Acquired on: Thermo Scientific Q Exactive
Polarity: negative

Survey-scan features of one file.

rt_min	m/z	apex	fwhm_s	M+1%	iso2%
4.02	241.145	1.8e6	4	14	-
4.02	215.093	3.2e6	8	10	-
4.03	95.025	3.1e6	4	5	-
4.06	96.970	3.7e6	31	-	-
4.06	816.533	1.7e6	7	49	37
4.06	134.895	2.0e6	17	-	-
6.88	530.302	2.0e7	4	27	30
6.88	578.303	1.8e7	4	31	30
6.88	558.334	1.0e7	4	30	31
6.88	554.303	8.8e6	4	27	27
6.88	602.302	5.8e6	4	31	29
6.88	500.279	5.7e6	4	28	4
6.88	524.279	4.8e6	4	30	-
6.88	452.279	4.1e6	4	25	5
6.88	480.310	3.8e6	4	21	4
6.88	619.290	2.0e6	4	32	10
6.88	556.318	2.0e6	4	40	29
6.88	599.321	2.0e6	4	31	7
6.92	125.946	3.0e6	87	-	-
6.92	409.987	1.7e6	86	42	-
6.94	87.973	8.8e6	88	-	-
6.94	144.970	4.5e6	99	-	-
6.95	193.979	8.3e6	110	-	-
6.95	301.983	2.9e6	92	-	-
6.95	462.990	2.1e6	95	-	-
6.95	250.977	1.7e6	79	-	-
6.95	195.976	1.1e7	110	-	-
6.95	89.970	6.1e6	91	-	-
6.95	197.973	5.4e6	107	-	-
6.95	123.949	3.1e6	74	-	-
6.95	329.483	2.6e6	98	-	-
6.95	356.984	2.5e6	94	-	-
6.95	354.986	2.3e6	94	-	-
6.95	355.985	2.3e6	86	-	-
6.95	108.920	1.7e6	88	-	-
6.95	106.923	1.7e6	91	-	-
6.96	140.976	1.4e7	103	-	-
6.96	142.973	1.4e7	103	-	-
6.96	70.946	1.3e7	86	-	-
6.96	74.940	2.4e6	74	-	-
6.96	328.485	2.2e6	102	-	-
6.96	330.482	2.1e6	105	-	-
6.96	72.943	1.2e7	74	-	-
6.98	248.980	2.6e6	89	-	-
6.98	303.980	2.3e6	95	-	-
7.01	108.029	2.4e6	15	-	-
7.01	128.035	3.9e6	16	-	-
7.01	117.019	3.4e6	18	7	-
7.02	123.049	4.1e6	17	-	-
7.08	173.046	3.2e6	12	8	-
7.08	143.071	1.7e6	13	9	-
7.09	145.051	3.1e6	14	-	-
7.11	101.024	5.4e6	11	-	-
7.11	129.056	4.3e6	13	-	-
7.11	92.928	7.1e6	26	-	-
7.11	94.925	4.9e6	29	-	-
7.13	87.009	1.7e6	50	-	-
7.13	75.009	2.1e6	74	5	-
7.15	168.067	4.6e6	10	10	-
7.15	162.842	2.7e6	5	-	-
7.15	164.840	2.4e6	5	-	-
7.16	190.037	3.2e6	10	8	-
7.16	283.264	4.1e6	64	-	-
7.17	279.039	7.8e6	7	10	33
7.17	302.066	6.7e6	7	11	35
7.17	255.233	4.3e6	68	-	-
7.17	303.146	3.6e6	11	16	-
7.20	142.999	1.9e6	7	-	-
7.21	226.997	7.4e6	14	7	33
7.21	219.037	3.4e6	12	-	-
7.21	208.986	1.8e6	14	9	31
7.21	105.989	1.7e6	63	-	-
7.22	159.030	2.2e6	9	7	-
7.22	115.040	2.1e6	21	-	-
7.22	116.973	2.0e6	30	-	-
7.24	189.041	1.7e7	21	-	-
7.25	129.019	6.7e6	13	6	-
7.25	96.970	4.6e6	22	-	-
7.25	134.895	2.9e6	24	-	-
7.25	306.058	1.9e6	8	-	-
7.29	326.111	1.7e6	15	12	-
7.30	144.012	3.7e6	15	5	-
7.30	100.023	4.5e6	16	-	-
7.38	92.035	3.0e6	25	-	-
7.39	89.024	6.9e6	27	-	-
7.45	103.040	1.0e7	18	-	-
7.50	157.037	1.9e6	17	-	-
7.64	218.103	2.3e7	21	10	-
7.64	254.080	3.6e6	25	-	-
7.64	281.099	5.1e6	21	10	2
7.70	217.003	5.9e6	46	-	-
7.97	128.035	6.8e6	11	6	-
7.99	337.045	2.2e6	9	10	-
8.00	237.092	1.0e7	10	8	4
8.05	134.895	4.7e6	17	-	-
8.11	94.981	3.9e6	74	-	-
8.48	204.086	3.6e6	21	4	-
8.50	203.083	3.0e7	21	-	-
8.58	147.045	3.6e6	26	-	-
8.59	164.072	1.5e8	27	10	-
8.59	246.075	2.6e6	27	13	-
8.62	164.005	1.8e6	17	9	-
8.65	130.040	1.7e6	1	-	-
8.73	130.134	2.5e6	2	-	-
8.76	130.040	2.7e6	2	-	-
8.80	130.040	3.2e6	3	7	-
8.84	130.134	3.6e6	3	6	-
8.89	130.135	3.8e6	6	-	-
8.92	130.041	3.7e6	1	-	-
8.96	130.040	4.9e6	3	7	-
8.97	130.030	1.8e6	7	-	-
8.98	130.144	1.7e6	3	7	-
8.99	130.135	4.9e6	5	-	-
9.03	130.087	3.5e8	53	7	-
9.04	212.091	5.4e6	54	10	-
9.08	130.040	4.7e6	10	6	-
9.11	130.135	4.3e6	5	7	-
9.14	130.134	3.8e6	1	-	-
9.14	130.144	1.8e6	10	-	-
9.15	130.135	4.0e6	2	-	-
9.20	130.041	2.9e6	2	-	-
9.23	130.041	2.7e6	2	-	-
9.25	131.035	1.9e6	8	-	-
9.26	130.135	3.8e6	9	-	-
9.28	130.040	3.5e6	4	-	-
9.30	131.035	1.7e6	1	-	-
9.35	131.035	1.8e6	3	-	-
9.37	128.036	2.2e6	23	-	-
9.39	130.135	3.8e6	7	6	-
9.41	130.040	3.7e6	6	-	-
9.46	130.135	3.7e6	8	-	-
9.53	146.966	6.3e6	143	-	-
9.54	131.035	1.7e6	3	-	-
9.58	131.035	1.9e6	2	-	-
9.58	123.902	2.0e6	166	-	-
9.60	130.135	2.7e6	10	-	-
9.80	141.017	2.9e7	168	-	-
9.80	105.989	1.9e6	64	-	-
9.86	148.044	1.3e7	44	-	-
9.89	217.003	8.4e6	41	7	1
9.93	128.036	2.4e6	6	6	27
9.95	174.992	1.8e6	29	-	-
9.97	237.092	1.5e7	7	8	4
9.99	305.045	6.7e6	7	11	5
9.99	99.006	1.9e6	59	-	-
10.00	171.066	2.0e6	6	9	-
10.00	187.098	1.7e6	6	10	-
10.01	165.019	5.3e6	6	8	8
10.01	121.030	3.4e6	606	-	-
10.01	201.041	3.1e6	6	9	-
10.01	187.025	1.8e6	6	9	-
10.02	173.082	3.2e6	7	9	-
10.02	196.062	1.8e6	8	10	-
10.02	135.030	1.9e6	11	4	-
10.04	224.024	1.8e6	6	6	-
10.05	176.093	6.7e6	20	8	-
10.07	159.066	6.7e6	7	8	1
10.10	140.035	2.2e6	6	-	-
10.10	184.025	2.2e6	6	8	-
10.10	96.046	1.7e6	6	6	-
10.13	101.024	5.9e6	9	5	2
10.14	145.014	3.0e7	9	-	-
10.16	146.018	1.8e6	9	15	-
10.16	348.087	1.7e6	14	-	-
10.23	124.007	4.1e7	7	-	-
10.23	126.003	1.9e6	7	-	-
10.28	180.067	7.1e7	19	10	1
10.32	262.070	1.8e6	23	-	-
10.34	146.966	6.2e6	31	-	-
10.36	131.035	5.2e6	11	6	-
10.37	115.004	6.5e6	10	-	-
10.40	245.043	9.1e6	10	7	2
10.46	173.046	2.2e6	11	9	-
10.53	161.046	1.8e7	11	-	-
10.58	145.051	2.4e6	13	-	-
10.58	116.031	2.1e6	2	-	-
10.60	116.111	2.2e6	2	-	-
10.64	116.032	2.4e6	3	-	-
10.68	116.032	2.5e6	2	6	-
10.69	198.075	1.9e6	30	-	-
10.71	116.072	1.6e8	30	6	-
10.74	116.112	2.2e6	2	4	-
10.78	116.112	2.0e6	3	-	-
10.81	131.035	1.6e7	10	6	1
10.82	116.112	1.9e6	5	-	-
10.84	116.032	1.8e6	8	4	2
10.88	251.071	3.7e6	8	-	-
10.94	188.056	3.3e6	8	-	-
10.95	302.156	4.0e6	28	-	-
11.12	103.004	1.8e6	27	-	-
11.20	195.051	1.7e7	38	7	2
11.24	251.071	5.5e6	8	9	1
11.28	188.056	5.4e6	8	-	-
11.30	154.062	3.0e6	31	-	-
11.30	221.053	5.1e7	39	-	-
11.30	223.050	1.7e7	39	0	-
11.30	220.050	4.2e6	39	-	-
11.30	184.995	2.0e6	6	-	-
11.32	89.043	2.3e6	33	-	-
11.33	92.035	2.8e7	34	0	-
11.33	167.066	1.5e7	34	-	-
11.33	370.157	4.0e6	27	-	-
11.33	185.076	1.7e8	33	-	-
11.33	245.097	9.6e7	33	2	-
11.33	248.072	3.1e7	52	-	-
11.33	371.160	2.4e7	28	-	-
11.33	184.073	1.4e7	33	-	-
11.33	565.230	1.7e6	33	-	-
11.34	244.094	7.7e6	32	-	-
11.35	74.024	1.5e7	34	-	-
11.35	136.052	3.6e6	34	-	-
11.36	123.048	1.4e7	34	-	-
11.36	149.055	8.9e6	34	-	-
11.36	247.069	2.5e6	52	-	-
11.37	118.041	2.0e7	33	-	-
11.37	105.038	9.5e6	34	-	-
11.37	327.101	2.5e6	38	-	-
11.38	379.146	1.7e7	37	-	-
11.38	187.080	2.2e6	31	-	-
11.39	90.019	2.4e6	34	-	-
11.39	185.157	2.0e6	17	-	-
11.39	185.155	1.7e6	5	-	-
11.44	73.029	1.8e6	22	-	-
11.45	89.024	1.8e6	6	-	-
11.45	117.019	1.7e7	14	5	5
11.47	378.150	3.0e6	37	-	-
11.47	184.997	1.7e6	4	-	-
11.51	161.046	2.1e6	10	8	-
11.80	103.004	1.2e7	15	3	-
11.83	182.010	1.9e6	10	-	-
12.02	146.966	3.1e6	59	-	-
12.28	114.936	2.2e6	15	-	-
12.60	114.936	3.0e6	34	-	-
12.72	123.902	7.4e6	22	1	70
12.77	164.039	2.2e6	17	-	-
12.79	146.046	3.5e7	11	6	2
12.80	128.035	2.7e6	11	-	-
12.80	288.120	2.2e6	10	12	-
12.80	102.056	2.9e6	11	-	-
12.83	306.077	2.7e7	18	11	4
12.88	119.054	1.8e6	21	-	-
12.89	219.563	2.8e6	6	-	-
12.90	118.051	3.7e7	23	-	-
12.91	440.133	1.8e6	6	19	4
12.92	147.030	6.8e6	41	-	-
12.92	115.004	2.4e6	28	-	-
12.92	89.024	1.8e6	324	-	-
12.93	133.014	4.2e7	31	6	4
12.93	136.024	7.7e6	29	2	-
12.95	236.988	2.3e6	4	-	-
12.99	606.075	6.4e6	7	19	6
12.99	302.534	1.7e6	7	19	-
13.00	196.923	2.1e6	5	-	-
13.00	96.960	1.3e8	6	0	5
13.00	194.928	2.2e7	5	-	-
13.04	134.895	5.8e6	26	-	-
13.04	105.989	1.9e6	116	-	-
13.04	136.892	1.8e6	26	-	-
13.09	173.009	4.7e6	10	8	2
13.12	145.062	2.3e7	13	5	1
13.12	175.025	2.3e6	8	6	-
13.15	565.048	6.5e6	10	17	6
13.18	74.025	8.8e6	17	3	-
13.18	304.115	3.7e6	12	11	2
13.29	346.056	2.1e6	15	11	-
13.32	104.035	1.6e7	15	-	-
13.34	214.049	2.7e7	8	6	1
13.34	579.028	3.0e6	8	16	5
13.34	174.016	1.9e6	15	-	-
13.40	662.103	4.9e6	10	24	6
13.40	217.003	2.6e6	156	7	-
13.43	316.117	1.2e7	8	10	1
13.43	242.080	2.5e6	8	8	-
13.43	132.030	1.9e6	23	5	4
13.46	426.023	2.3e6	25	12	3
13.49	116.929	2.5e6	49	-	-
13.51	667.065	2.7e7	8	30	48
13.51	333.029	1.2e7	8	25	-
13.51	611.146	7.0e6	8	24	10
13.51	334.027	5.7e6	8	26	-
13.51	670.063	3.7e6	8	-	-
13.51	671.058	2.4e6	8	26	23
13.51	305.069	2.2e6	10	24	-
13.63	505.989	3.0e6	23	11	-
13.68	191.020	1.6e7	24	7	2
13.68	239.077	6.8e6	12	9	1
13.68	179.056	5.6e6	12	7	1
13.68	134.895	3.6e6	7	-	-
13.76	196.895	5.0e6	18	-	-
13.79	96.970	1.0e8	30	0	1
13.79	78.959	1.5e7	32	-	-
13.79	194.947	1.3e7	18	-	-
13.79	292.924	3.1e6	17	-	-
13.79	216.929	1.8e6	29	-	-
13.79	413.171	1.8e6	12	3	-
13.82	176.936	4.8e6	20	-	-
13.82	174.947	2.0e6	186	-	-
13.82	97.000	1.8e6	13	-	-
13.93	86.000	1.9e6	109	-	-
14.04	140.012	2.8e6	17	-	-
14.43	280.036	3.1e6	34	5	3
14.47	242.080	2.4e7	39	8	1
14.52	168.043	9.0e6	37	4	1
15.90	196.895	1.8e6	66	-	-
16.04	134.895	2.4e6	1	-	-
16.04	194.947	4.0e6	60	-	-
16.70	194.906	1.7e6	24	-	-
16.73	94.981	7.2e6	195	-	-
16.79	155.002	1.3e7	220	-	-
16.82	151.061	2.3e6	241	-	-
16.86	176.984	1.8e6	11	-	-
16.88	178.973	1.0e7	24	-	-
16.89	204.971	3.4e6	9	4	-
16.89	140.952	1.8e6	2	-	-
16.91	146.966	4.2e6	4	-	-
16.92	246.981	1.0e7	18	6	2
16.92	286.974	2.5e6	11	-	-
16.93	260.976	5.4e6	39	-	-
16.94	140.963	9.0e6	4	-	-
16.95	99.006	2.2e7	68	-	-
16.95	142.996	4.9e6	68	-	-
16.95	141.082	3.1e6	4	-	-
16.95	119.017	3.1e6	3	-	-
16.96	140.954	2.3e6	4	-	-
16.97	368.977	2.6e6	17	-	-
16.98	181.009	2.7e7	66	-	-
16.99	328.985	7.7e6	25	-	-
16.99	140.951	1.7e6	5	-	-
17.00	141.070	9.8e6	2	-	-
17.00	140.962	9.3e6	2	4	-
17.00	130.087	2.7e6	1	5	4
17.01	141.071	9.4e6	6	-	-
17.01	141.082	3.1e6	2	-	-
17.01	179.038	8.6e6	13	-	-
17.01	131.083	2.2e6	19	5	-
17.02	140.952	4.0e6	2	-	-
17.02	143.991	3.5e6	13	-	-
17.02	222.913	1.7e6	2	-	-
17.02	119.017	7.3e6	8	-	-
17.03	213.086	1.9e6	14	10	-
17.04	141.070	1.2e7	2	-	-
17.05	282.958	4.8e6	66	-	-
17.05	141.081	4.5e6	2	-	-
17.05	140.952	4.0e6	2	-	-
17.05	364.961	3.8e6	59	-	-
17.05	223.127	1.8e6	3	5	-
17.06	263.013	2.9e7	60	-	-
17.06	141.071	1.3e7	2	-	-
17.06	450.980	1.8e6	19	-	-
17.07	141.082	4.2e6	1	-	-
17.07	116.973	2.4e6	9	-	-
17.08	140.953	4.5e6	3	-	-
17.08	140.963	1.4e7	6	-	-
17.10	141.081	4.8e6	2	-	-
17.10	116.973	2.6e6	2	-	-
17.10	222.913	2.1e6	6	-	-
17.10	304.852	1.7e6	5	-	-
17.11	140.966	2.0e6	2	-	-
17.12	141.082	4.7e6	2	6	-
17.13	119.017	4.4e6	12	-	-
17.14	141.070	1.4e7	4	-	-
17.15	264.016	2.0e6	59	-	-
17.16	116.973	2.5e6	43	-	-
17.17	345.016	2.9e7	57	-	-
17.17	140.964	1.4e7	2	5	-
17.17	492.991	9.2e6	52	-	-
17.17	127.001	3.3e6	22	-	-
17.17	222.916	2.4e6	4	5	-
17.17	304.857	2.0e6	4	6	-
17.18	410.988	1.0e7	56	-	-
17.18	140.955	2.8e6	3	-	-
17.18	668.977	1.8e6	19	-	-
17.20	141.070	1.5e7	7	5	-
17.20	223.126	2.4e6	12	-	-
17.20	305.192	2.1e6	12	-	-
17.21	446.964	2.6e6	56	-	-
17.21	140.966	3.8e6	2	-	-
17.22	427.019	1.5e7	53	-	-
17.23	591.025	2.5e6	46	-	-
17.23	575.998	1.9e6	46	-	-
17.25	750.981	1.7e6	22	-	-
17.27	346.019	2.9e6	54	-	-
17.27	140.963	1.6e7	5	5	-
17.31	140.964	1.4e7	2	-	-
17.31	428.023	1.8e6	52	-	-
17.33	533.992	3.1e6	44	-	-
17.33	127.001	3.2e6	5	-	-
17.34	141.071	1.6e7	5	5	-
17.34	140.952	5.8e6	12	6	-
17.34	141.083	2.7e6	5	-	-
17.34	658.001	2.5e6	45	-	-
17.35	574.994	1.4e7	47	-	-
17.35	140.962	5.3e6	2	-	-
17.35	615.996	3.9e6	42	-	-
17.35	586.975	1.7e6	24	-	-
17.39	635.015	1.7e6	47	-	-
17.41	141.081	5.6e6	5	-	-
17.41	304.854	2.5e6	16	51	-
17.42	140.954	3.8e6	3	-	-
17.42	222.914	2.8e6	16	-	-
